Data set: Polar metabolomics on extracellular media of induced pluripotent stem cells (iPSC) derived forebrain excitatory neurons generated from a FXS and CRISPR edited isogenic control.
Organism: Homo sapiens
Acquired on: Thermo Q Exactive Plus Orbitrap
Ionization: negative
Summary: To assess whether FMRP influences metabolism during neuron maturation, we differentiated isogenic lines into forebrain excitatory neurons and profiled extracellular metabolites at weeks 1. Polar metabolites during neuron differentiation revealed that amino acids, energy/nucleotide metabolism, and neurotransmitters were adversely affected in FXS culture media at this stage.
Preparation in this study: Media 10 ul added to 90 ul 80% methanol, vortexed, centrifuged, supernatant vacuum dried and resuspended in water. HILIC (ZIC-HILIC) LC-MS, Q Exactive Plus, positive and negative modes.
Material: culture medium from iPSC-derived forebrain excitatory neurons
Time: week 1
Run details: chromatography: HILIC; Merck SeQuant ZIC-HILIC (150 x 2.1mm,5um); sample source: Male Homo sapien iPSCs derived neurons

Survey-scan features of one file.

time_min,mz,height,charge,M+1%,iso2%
6.65,346.058,5.8e4,-,-,-
6.65,208.934,5.6e4,-,-,-
6.65,244.120,5.2e4,-,-,-
6.65,245.992,4.6e4,-,-,-
6.65,232.925,4.5e4,-,-,-
6.65,297.153,4.4e4,1,15,-
6.65,131.083,4.1e4,-,-,-
6.65,148.070,4.0e4,-,-,-
6.65,345.060,3.7e4,-,-,-
6.65,170.081,3.6e4,-,-,-
6.67,158.054,6.6e4,-,-,-
6.67,116.062,6.5e4,-,-,-
6.67,144.066,5.9e4,-,-,-
6.67,362.086,4.0e4,-,-,-
6.67,248.973,3.2e4,-,-,-
6.70,116.059,2.0e5,-,-,-
6.70,116.078,1.5e5,-,-,-
6.70,132.867,7.7e4,-,-,-
6.70,129.074,5.3e4,-,-,-
6.70,162.055,4.3e4,-,-,-
6.70,137.103,3.3e4,-,-,-
6.72,116.076,1.4e5,-,-,-
6.72,140.985,6.8e4,-,-,-
6.72,344.043,6.8e4,-,-,-
6.72,170.118,5.3e4,-,-,-
6.72,328.102,4.9e4,-,-,-
6.72,115.003,4.4e4,-,-,-
6.72,129.018,4.3e4,-,-,-
6.72,192.066,4.3e4,-,-,-
6.72,80.010,3.2e4,-,-,-
6.74,114.048,1.3e5,-,-,-
6.74,135.970,7.3e4,-,-,-
6.74,260.013,5.6e4,-,-,-
6.74,90.026,5.3e4,-,-,-
6.74,288.022,3.9e4,-,-,-
6.74,309.092,3.8e4,1,14,-
6.77,168.033,2.4e5,-,-,-
6.77,114.049,2.2e5,-,-,-
6.77,251.101,1.6e5,-,-,-
6.77,172.046,1.3e5,-,-,-
